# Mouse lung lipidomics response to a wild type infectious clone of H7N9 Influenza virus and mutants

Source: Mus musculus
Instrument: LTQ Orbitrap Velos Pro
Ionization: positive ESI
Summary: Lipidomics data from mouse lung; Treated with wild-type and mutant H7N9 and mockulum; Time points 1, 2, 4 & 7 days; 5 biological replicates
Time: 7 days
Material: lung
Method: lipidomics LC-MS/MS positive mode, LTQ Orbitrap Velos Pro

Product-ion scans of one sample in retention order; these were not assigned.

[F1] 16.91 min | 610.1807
```
100.1118; 32
149.0439; 169
167.0543; 37
184.0721; 417
185.0758; 58
221.0828; 271
225.0416; 26
239.0934; 132
266.9969; 49
281.0495; 167
285.0080; 324
299.0601; 199
344.9747; 54
355.0677; 999
400.9826; 122
415.0341; 79
418.9928; 66
425.3231; 50
```

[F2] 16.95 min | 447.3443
```
141.1277; 577
148.9635; 106
289.0742; 980
290.3073; 53
307.1574; 373
342.0905; 38
343.0599; 57
359.4230; 31
384.2252; 74
387.1499; 46
389.3190; 77
402.3270; 89
405.1829; 77
411.3149; 63
413.4541; 29
429.2636; 315
430.2373; 118
431.1091; 999
```

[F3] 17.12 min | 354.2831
```
103.0522; 999
175.0234; 763
267.0143; 25
309.2346; 46
336.2499; 151
337.1968; 326
```

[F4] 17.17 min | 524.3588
```
104.1065; 484
105.1098; 146
106.1105; 27
124.9991; 21
167.9786; 73
184.0721; 999
185.0757; 369
186.0765; 243
463.2160; 203
506.3470; 79
524.3589; 180
```

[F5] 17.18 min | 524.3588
```
184.0607; 309
185.0363; 91
186.0366; 33
463.2552; 46
504.5130; 35
505.4182; 999
506.3991; 709
```

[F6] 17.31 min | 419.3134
```
113.0891; 49
127.0345; 613
148.9818; 151
211.1469; 34
265.1814; 239
273.1522; 37
275.1081; 999
293.2180; 473
335.1904; 40
356.1662; 95
359.2110; 74
363.1305; 65
374.2183; 83
377.1586; 34
383.4655; 66
387.2065; 295
401.3053; 529
402.2529; 117
```

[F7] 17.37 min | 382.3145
```
103.0278; 999
175.0933; 541
252.2883; 34
294.2925; 57
307.1054; 41
308.3420; 34
310.2490; 41
319.2956; 34
322.2327; 75
323.2338; 82
334.3709; 34
337.2981; 275
338.3390; 57
340.2091; 45
346.3011; 111
347.2526; 44
364.2753; 858
365.3896; 230
```

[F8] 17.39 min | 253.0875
```
109.0282; 51
123.0385; 50
133.0828; 38
137.1212; 38
151.1243; 75
165.1716; 90
169.1286; 87
175.1282; 54
179.1769; 57
193.1476; 142
195.0069; 316
197.1482; 125
207.1303; 172
207.7908; 41
211.0143; 417
217.1307; 249
235.1619; 999
236.1746; 38
```

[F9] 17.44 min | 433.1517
```
159.0876; 20
215.1612; 104
223.0360; 54
244.9708; 62
271.2112; 125
279.1057; 272
320.9786; 359
322.8568; 93
335.1684; 999
336.0118; 25
369.1856; 23
377.0929; 868
415.3570; 49
```

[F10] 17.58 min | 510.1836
```
148.9387; 62
167.0115; 35
183.9912; 234
222.9846; 55
224.0002; 27
225.0071; 55
297.0823; 66
298.0493; 41
299.0130; 117
371.0735; 56
372.1227; 51
373.0645; 312
446.2198; 31
447.1228; 649
463.9398; 143
465.0550; 999
492.3658; 364
493.4253; 32
```

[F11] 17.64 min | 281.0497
```
123.1116; 65
141.1024; 28
149.1327; 39
151.1371; 41
169.0689; 41
179.2021; 66
207.1931; 49
211.1649; 31
219.2327; 48
221.1530; 187
222.9647; 43
224.0845; 30
235.2704; 43
239.1381; 31
245.2258; 244
246.2515; 60
263.1620; 999
264.1860; 195
```

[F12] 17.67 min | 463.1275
```
179.0662; 20
197.0349; 39
253.2994; 21
265.3057; 24
297.1206; 82
308.3080; 66
400.3864; 46
403.4756; 42
405.3742; 26
417.4711; 58
418.3911; 62
419.3564; 109
420.3560; 83
427.4859; 37
444.3868; 235
445.3722; 420
446.1374; 999
447.0979; 33
```

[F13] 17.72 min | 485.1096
```
291.2533; 64
339.2956; 143
350.1959; 73
371.1340; 89
387.3506; 68
397.3190; 64
404.2267; 66
411.2756; 116
421.4299; 253
422.3792; 275
425.2614; 397
426.2581; 84
427.2889; 208
439.3782; 381
440.4084; 378
441.3758; 165
467.3320; 999
468.5612; 203
```

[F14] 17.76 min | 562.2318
```
313.2871; 90
327.2246; 93
362.2957; 89
390.3179; 125
421.4693; 267
461.4121; 222
465.3947; 114
475.2480; 110
499.2375; 119
502.4194; 234
503.4883; 170
504.2997; 450
506.3550; 117
517.1331; 368
526.2736; 187
544.4451; 999
545.4662; 97
555.7426; 90
```

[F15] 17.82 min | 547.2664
```
293.1994; 89
362.3033; 106
426.2709; 84
442.3322; 68
449.2654; 52
459.4633; 118
484.2876; 59
487.4461; 76
488.3327; 86
489.4870; 180
491.2655; 212
501.3659; 75
502.3682; 136
503.4079; 53
505.2530; 78
515.3630; 52
529.3105; 999
530.3513; 599
```

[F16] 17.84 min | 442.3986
```
155.1338; 92
172.1635; 60
269.2282; 56
271.1678; 39
281.2075; 44
296.2672; 58
310.3559; 159
379.2801; 222
382.7513; 45
383.3766; 63
384.3293; 44
397.2256; 468
398.2223; 44
399.2778; 38
410.3865; 999
411.3349; 135
424.4337; 188
425.3616; 345
```

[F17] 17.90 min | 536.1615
```
100.1115; 38
149.0439; 576
167.0543; 119
184.0721; 43
185.1270; 70
221.0826; 120
223.0621; 117
225.0413; 36
239.0930; 65
281.0495; 784
299.0600; 999
320.2928; 36
326.9636; 60
341.0156; 118
344.9743; 248
359.0261; 156
389.3513; 52
415.0342; 448
```

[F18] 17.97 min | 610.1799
```
100.1118; 27
149.0439; 178
167.0546; 45
184.0722; 111
221.0828; 262
225.0414; 27
239.0934; 133
266.9970; 46
281.0496; 160
285.0079; 296
299.0599; 202
344.9746; 50
355.0677; 999
400.9822; 99
415.0337; 90
418.9926; 62
425.3232; 51
```

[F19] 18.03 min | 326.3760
```
153.1357; 43
163.2143; 61
175.0150; 151
212.2062; 44
213.2611; 40
251.0263; 999
254.9536; 40
264.2301; 51
266.0468; 54
267.1309; 131
281.2539; 204
282.2771; 74
284.3058; 117
285.1688; 75
290.3424; 58
291.1961; 55
308.2578; 802
309.2818; 202
```

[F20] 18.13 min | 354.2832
```
103.0646; 999
175.0836; 827
267.0391; 233
285.1046; 22
294.1823; 23
309.2407; 37
313.2685; 27
337.2606; 401
```

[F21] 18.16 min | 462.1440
```
100.1117; 999
123.0794; 235
155.1838; 153
160.0881; 154
228.8930; 138
248.1003; 158
275.8344; 146
290.2813; 298
293.9306; 160
308.2953; 323
341.0135; 279
341.2998; 325
359.0262; 509
418.2357; 584
419.2415; 414
434.7657; 162
442.0411; 198
444.2863; 285
```

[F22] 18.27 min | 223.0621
```
177.0724; 155
187.2055; 24
195.1404; 24
205.0846; 164
206.9934; 999
209.0204; 41
```

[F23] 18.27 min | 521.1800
```
95.0855; 34
100.1124; 59
104.1064; 420
105.9100; 27
109.1011; 44
110.0585; 51
184.0720; 999
185.0756; 140
244.7909; 30
245.1031; 30
276.9518; 29
307.6817; 33
327.2940; 29
478.2433; 31
```

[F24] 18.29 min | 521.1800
```
184.0213; 327
195.0660; 64
313.3349; 67
421.8464; 59
459.3547; 104
460.2589; 56
461.1986; 232
462.2417; 69
463.2873; 88
475.3693; 108
476.3198; 269
477.3329; 146
485.5828; 60
489.4035; 58
502.3621; 641
503.3737; 999
504.4477; 191
505.1236; 86
```

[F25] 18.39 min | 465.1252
```
95.0853; 117
117.0089; 108
171.1364; 141
173.8833; 93
179.0464; 98
184.0721; 161
213.0505; 388
257.0315; 130
259.0114; 376
311.8173; 95
331.1290; 999
344.1970; 93
377.0907; 374
387.1920; 508
387.3176; 79
409.1156; 458
433.1510; 838
```

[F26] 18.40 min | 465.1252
```
113.0580; 165
171.2169; 195
255.1075; 143
257.0996; 199
258.1149; 120
259.0331; 283
387.1570; 660
401.3559; 107
405.2639; 147
407.3285; 95
409.1194; 999
419.3750; 284
420.3260; 309
421.3057; 127
433.1805; 767
446.4247; 166
447.3902; 924
448.3165; 768
```

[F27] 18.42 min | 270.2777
```
97.1139; 38
111.0397; 29
153.0948; 38
157.1717; 27
158.1217; 999
178.1901; 27
207.0853; 33
210.1319; 64
211.0964; 38
217.1853; 38
226.1470; 40
228.1076; 40
234.2413; 126
235.2379; 88
238.1943; 52
242.1361; 48
252.1364; 649
253.2403; 518
```

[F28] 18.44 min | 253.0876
```
121.1425; 41
123.0637; 43
133.1670; 31
137.1302; 29
143.0895; 23
152.8324; 27
169.0997; 49
175.0288; 25
177.1890; 62
179.2229; 41
181.1653; 40
193.1188; 145
194.9792; 420
197.2130; 88
211.0767; 712
217.9887; 21
235.1884; 999
236.1855; 42
```

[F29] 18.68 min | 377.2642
```
95.0853; 21
117.0093; 56
135.0200; 26
143.0845; 26
147.0196; 879
165.0300; 258
175.0144; 196
223.0485; 21
239.0464; 31
241.0602; 87
254.9811; 26
268.3009; 22
321.0269; 999
377.2639; 354
```

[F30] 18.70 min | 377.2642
```
147.0739; 40
195.0533; 49
236.1619; 24
261.2092; 51
265.1792; 24
279.1502; 30
303.1957; 31
314.1410; 42
317.2426; 34
319.1938; 24
321.0093; 999
321.9258; 95
331.3508; 27
332.2179; 90
333.2345; 23
347.1209; 27
359.3144; 225
360.2372; 39
```

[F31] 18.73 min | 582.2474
```
184.0721; 31
244.9960; 52
321.0266; 148
377.0891; 644
433.1512; 999
```

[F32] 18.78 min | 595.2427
```
184.0682; 945
195.0678; 188
453.3329; 180
454.3845; 331
455.4031; 193
487.3946; 169
488.1659; 177
497.5511; 208
521.4497; 209
531.7448; 281
532.4905; 193
536.4047; 185
537.4537; 297
550.5625; 277
576.7375; 401
577.4792; 999
579.1066; 196
586.4512; 322
```

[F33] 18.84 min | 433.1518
```
127.0256; 42
141.0337; 46
210.9970; 45
245.0279; 74
275.2081; 60
289.2512; 59
320.9841; 428
322.9253; 270
335.3117; 47
359.3316; 33
369.3575; 31
377.1027; 999
378.2086; 46
387.4305; 31
388.2786; 47
415.3833; 169
416.3294; 56
424.9565; 65
```

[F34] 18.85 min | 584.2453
```
100.1118; 20
133.0852; 53
244.9964; 50
321.0269; 166
377.0892; 634
378.0920; 29
379.0932; 43
433.1513; 999
434.1557; 45
435.1583; 98
483.1292; 23
```

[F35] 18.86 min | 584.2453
```
433.1740; 999
434.1234; 78
435.1971; 129
539.2254; 221
566.3921; 37
567.5444; 149
```

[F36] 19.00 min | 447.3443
```
99.1345; 129
141.0653; 657
149.0388; 37
289.0081; 871
293.3008; 43
307.2220; 296
342.1663; 36
343.0817; 43
349.2292; 58
357.1034; 33
366.3201; 50
384.2805; 98
387.2057; 90
391.1539; 37
402.2831; 70
429.2819; 289
431.0360; 999
447.3463; 149
```

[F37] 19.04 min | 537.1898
```
281.0825; 67
282.0266; 78
364.3359; 39
365.2574; 69
377.0648; 999
377.8943; 20
433.1353; 582
481.0672; 444
504.1265; 190
518.4073; 46
519.4252; 99
520.1370; 543
```

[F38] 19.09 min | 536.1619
```
104.1065; 79
147.0647; 38
149.0440; 450
167.0545; 87
173.0798; 270
184.0722; 190
221.0830; 118
223.0625; 96
239.0931; 52
281.0497; 789
299.0602; 999
326.9633; 41
341.0161; 91
344.9745; 134
359.0269; 149
364.2593; 67
415.0345; 580
503.1041; 123
```

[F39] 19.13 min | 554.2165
```
297.2036; 97
341.3571; 130
366.3951; 96
431.4128; 113
433.4263; 165
437.2068; 187
447.2964; 120
473.2964; 313
491.3886; 891
494.2424; 139
496.4489; 273
508.4072; 157
509.3723; 968
510.3440; 263
531.7089; 110
535.5165; 103
536.4015; 975
537.3682; 999
```

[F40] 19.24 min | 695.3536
```
184.1292; 736
510.4986; 411
545.5804; 130
571.5581; 212
597.5718; 237
610.4348; 303
621.4199; 135
634.6995; 157
635.5453; 242
637.6375; 360
645.5695; 317
650.4485; 167
660.6663; 165
662.4944; 472
663.5995; 590
676.8735; 274
677.5923; 999
678.6079; 250
```

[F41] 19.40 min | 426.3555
```
156.9915; 51
195.0932; 43
227.1448; 77
241.0604; 85
247.2572; 100
255.0718; 94
265.1902; 271
269.1571; 184
283.1634; 225
297.2416; 171
311.1856; 154
325.2375; 68
363.3003; 80
367.2417; 999
368.1808; 78
381.2909; 471
408.2794; 253
409.2920; 139
```

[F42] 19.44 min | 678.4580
```
95.0842; 35
97.0635; 35
104.1058; 44
122.9692; 29
133.0848; 58
168.8762; 29
184.0722; 999
185.0974; 59
190.8347; 31
194.9274; 32
247.2095; 37
287.3013; 33
291.2318; 43
307.3758; 34
376.2299; 42
465.3586; 39
476.7926; 34
550.9479; 36
```

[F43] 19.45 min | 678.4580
```
184.0545; 104
325.2282; 22
493.4490; 146
537.5331; 36
579.8210; 37
580.5661; 43
593.2206; 30
597.4173; 28
615.5637; 22
617.2887; 20
618.6223; 36
620.4320; 999
621.2711; 40
622.3929; 28
634.4413; 56
635.4952; 37
660.4437; 145
661.5665; 262
```

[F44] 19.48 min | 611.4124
```
149.0441; 120
221.0827; 247
222.0835; 122
239.0935; 98
240.0941; 71
281.0491; 100
282.0508; 80
285.0085; 160
286.0087; 103
299.0602; 120
300.0610; 107
355.0677; 692
356.0684; 999
401.9827; 97
415.0338; 59
416.0345; 119
419.9939; 48
426.3261; 67
```

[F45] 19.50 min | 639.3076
```
184.0726; 21
337.0225; 66
338.0250; 66
339.0267; 57
393.0833; 72
394.0872; 110
395.0892; 106
470.1176; 46
471.1219; 53
525.1769; 34
526.1805; 203
527.1827; 446
582.2422; 221
583.2449; 999
639.3064; 104
```

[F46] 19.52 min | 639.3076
```
526.2090; 31
581.4290; 150
582.3191; 999
583.2168; 494
584.0306; 23
```

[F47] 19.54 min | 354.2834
```
103.0667; 999
175.0365; 713
266.9456; 57
295.2106; 50
309.2190; 57
336.4137; 125
337.2445; 364
```

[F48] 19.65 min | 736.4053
```
184.0078; 999
185.0216; 234
186.0414; 80
418.3333; 34
479.5590; 28
492.9389; 34
517.5101; 26
551.6016; 245
595.4390; 43
620.5416; 30
637.4150; 412
638.4254; 66
676.5364; 56
692.5311; 61
717.9368; 52
718.7970; 615
719.6135; 30
736.4161; 281
```

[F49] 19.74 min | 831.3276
```
116.9671; 291
135.8529; 37
163.1716; 41
184.0721; 630
195.0347; 999
207.9969; 67
329.0828; 45
391.3807; 40
475.3003; 41
519.1113; 45
529.5059; 37
553.0027; 40
670.3975; 51
754.8419; 41
```

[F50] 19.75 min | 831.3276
```
184.0416; 34
194.9265; 999
645.6226; 162
646.5844; 163
659.3130; 34
689.5004; 41
726.4901; 27
732.5641; 23
743.6403; 67
744.5968; 31
746.4076; 21
771.5359; 63
772.4949; 32
787.3604; 35
794.3768; 26
795.6294; 38
812.7114; 228
813.6637; 163
```

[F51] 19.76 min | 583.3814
```
147.1160; 46
148.1194; 30
219.1730; 555
239.0457; 37
240.0486; 29
296.1106; 20
337.0220; 126
338.0254; 155
339.0268; 156
393.0844; 101
394.0877; 241
395.0897; 253
470.1181; 89
471.1205; 189
526.1815; 241
527.1830; 999
```

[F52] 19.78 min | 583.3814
```
219.1080; 713
434.1570; 33
526.2332; 260
527.1883; 999
528.0959; 20
538.2628; 23
```

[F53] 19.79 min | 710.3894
```
524.5831; 187
525.5131; 671
569.5383; 277
576.6531; 166
611.4933; 199
612.5012; 156
623.4044; 371
629.4875; 174
636.4680; 178
637.3875; 645
638.4042; 277
647.5389; 274
649.7971; 275
652.3877; 294
665.6122; 251
666.4253; 173
692.5289; 999
693.5079; 389
```

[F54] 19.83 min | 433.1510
```
215.0926; 86
223.0164; 44
244.9335; 48
271.1920; 117
279.0694; 250
320.9866; 283
322.8900; 83
335.1632; 999
377.0581; 702
415.2980; 47
```

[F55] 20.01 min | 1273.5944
```
525.2130; 126
581.2285; 392
637.3210; 999
638.4460; 29
```

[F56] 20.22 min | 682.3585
```
393.0846; 37
525.1765; 172
581.2396; 999
637.3015; 472
```

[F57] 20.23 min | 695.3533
```
184.0119; 473
270.9384; 193
329.2502; 317
357.7204; 230
510.4559; 317
531.9525; 214
552.7021; 354
571.6776; 273
597.6135; 218
619.3593; 187
621.4702; 414
622.3838; 298
631.8257; 271
635.5936; 322
663.6053; 343
676.8648; 729
677.5766; 999
686.5074; 272
```

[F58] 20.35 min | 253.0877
```
109.1188; 50
123.0934; 67
125.1313; 40
141.0985; 37
151.0601; 46
155.1566; 61
169.0577; 75
171.1142; 41
179.1250; 43
189.1806; 36
193.0366; 251
195.0419; 493
197.1328; 130
209.0612; 62
211.0354; 695
217.2252; 192
225.1560; 50
235.1608; 999
```

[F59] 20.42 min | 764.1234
```
183.9989; 317
546.4984; 76
576.6904; 119
577.5641; 80
578.5642; 228
579.6177; 999
621.4357; 72
623.5464; 515
665.5194; 68
666.6362; 118
677.4109; 92
683.6564; 75
704.6246; 99
705.5765; 84
718.4890; 74
720.4814; 83
745.6221; 219
746.5221; 404
```

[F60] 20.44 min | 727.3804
```
184.0723; 144
218.8401; 52
219.1744; 117
307.9026; 57
313.1196; 100
337.4001; 82
369.1794; 354
524.3175; 58
557.2018; 271
605.7159; 61
613.2656; 999
645.2976; 69
669.3278; 992
717.5007; 65
```

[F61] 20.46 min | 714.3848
```
181.0247; 39
245.0921; 25
283.1076; 46
313.1181; 115
369.1808; 571
557.2031; 311
613.2654; 999
669.3277; 950
```

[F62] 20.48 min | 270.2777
```
128.0393; 29
156.1251; 30
158.0911; 999
170.1016; 25
171.0310; 25
191.2094; 32
207.1261; 62
212.1208; 40
213.1020; 28
223.2261; 29
224.1921; 53
225.2172; 32
228.1506; 52
235.2745; 51
242.2582; 39
252.1763; 524
253.1829; 515
260.7385; 34
```

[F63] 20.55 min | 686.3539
```
184.0298; 784
341.1315; 88
343.0782; 99
355.1636; 113
357.0972; 117
429.1017; 260
430.1104; 234
431.0969; 889
432.2353; 54
447.1352; 40
545.3859; 107
546.4929; 175
588.4896; 67
623.5073; 81
625.1453; 49
627.5931; 67
668.4604; 260
669.3749; 999
```

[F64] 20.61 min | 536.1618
```
104.1064; 176
147.0645; 44
149.0440; 541
167.0543; 128
173.0796; 29
184.0721; 291
221.0827; 124
223.0620; 97
225.0412; 41
239.0934; 50
281.0495; 724
299.0600; 999
326.9637; 57
341.0160; 95
344.9741; 222
359.0265; 159
415.0341; 469
503.1048; 24
```

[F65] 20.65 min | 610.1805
```
124.9992; 45
149.0439; 296
167.0541; 52
184.0720; 999
185.0757; 208
186.0763; 42
221.0828; 289
225.0413; 42
239.0934; 151
266.9971; 103
281.0493; 202
285.0078; 593
299.0599; 230
326.9621; 33
344.9738; 86
355.0674; 466
400.9821; 146
418.9937; 88
```

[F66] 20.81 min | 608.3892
```
184.0172; 999
467.4466; 82
510.4476; 25
545.5344; 26
563.4703; 25
590.4509; 129
591.4636; 41
```

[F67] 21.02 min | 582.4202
```
433.2456; 35
441.5083; 92
501.4093; 29
519.3981; 117
522.4296; 20
523.4402; 26
524.3999; 542
525.2468; 133
526.1979; 999
527.2297; 111
536.3490; 24
537.4028; 90
564.3945; 204
565.5020; 115
```

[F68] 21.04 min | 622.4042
```
184.0036; 999
481.4009; 79
562.3904; 61
563.6172; 27
564.5230; 21
577.5016; 300
578.4908; 343
604.4562; 52
605.4517; 25
```

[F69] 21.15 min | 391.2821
```
71.0659; 103
113.0619; 298
148.9438; 931
166.9521; 182
195.0382; 54
251.0953; 32
261.1503; 162
279.1004; 999
373.2603; 78
```

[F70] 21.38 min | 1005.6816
```
482.3717; 700
505.4082; 331
506.5366; 379
524.4527; 891
546.3919; 680
585.3676; 424
627.6570; 387
633.4165; 354
647.1819; 339
717.5854; 318
745.5653; 581
778.3514; 349
787.5931; 720
904.4963; 398
917.5692; 290
941.8479; 321
973.7559; 572
987.7399; 999
```

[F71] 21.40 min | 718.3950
```
184.0427; 738
436.2921; 80
483.5528; 72
524.4521; 639
533.5960; 538
577.5659; 705
615.3103; 111
620.5724; 450
631.5693; 91
637.7302; 109
658.4889; 164
659.3379; 194
660.5674; 82
673.5532; 156
682.5039; 326
686.4930; 150
700.5468; 999
701.3945; 328
```

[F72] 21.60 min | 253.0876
```
111.1173; 31
113.0918; 27
147.1430; 34
151.1538; 54
155.1300; 30
168.9813; 44
175.0681; 26
177.0446; 82
179.0243; 36
193.1058; 130
195.0583; 449
197.0404; 95
209.9372; 38
211.0263; 524
217.1543; 172
225.2537; 28
235.1787; 999
236.0586; 48
```

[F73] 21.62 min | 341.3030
```
83.1039; 133
95.1342; 232
97.1199; 237
123.1151; 174
137.1224; 129
193.2173; 108
247.3053; 111
263.2030; 98
265.3051; 96
267.2857; 390
281.3071; 685
283.2527; 999
285.1884; 612
295.2987; 124
296.2252; 130
299.3047; 333
323.2325; 758
324.2563; 137
```

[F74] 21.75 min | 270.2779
```
88.1159; 28
124.1176; 54
158.2044; 253
206.1342; 27
207.1819; 35
210.2452; 33
211.0866; 62
212.1732; 30
217.1338; 25
224.0927; 39
225.2185; 33
228.1584; 31
234.2978; 131
235.2754; 67
242.2603; 61
252.2014; 999
253.1946; 427
261.1476; 121
```
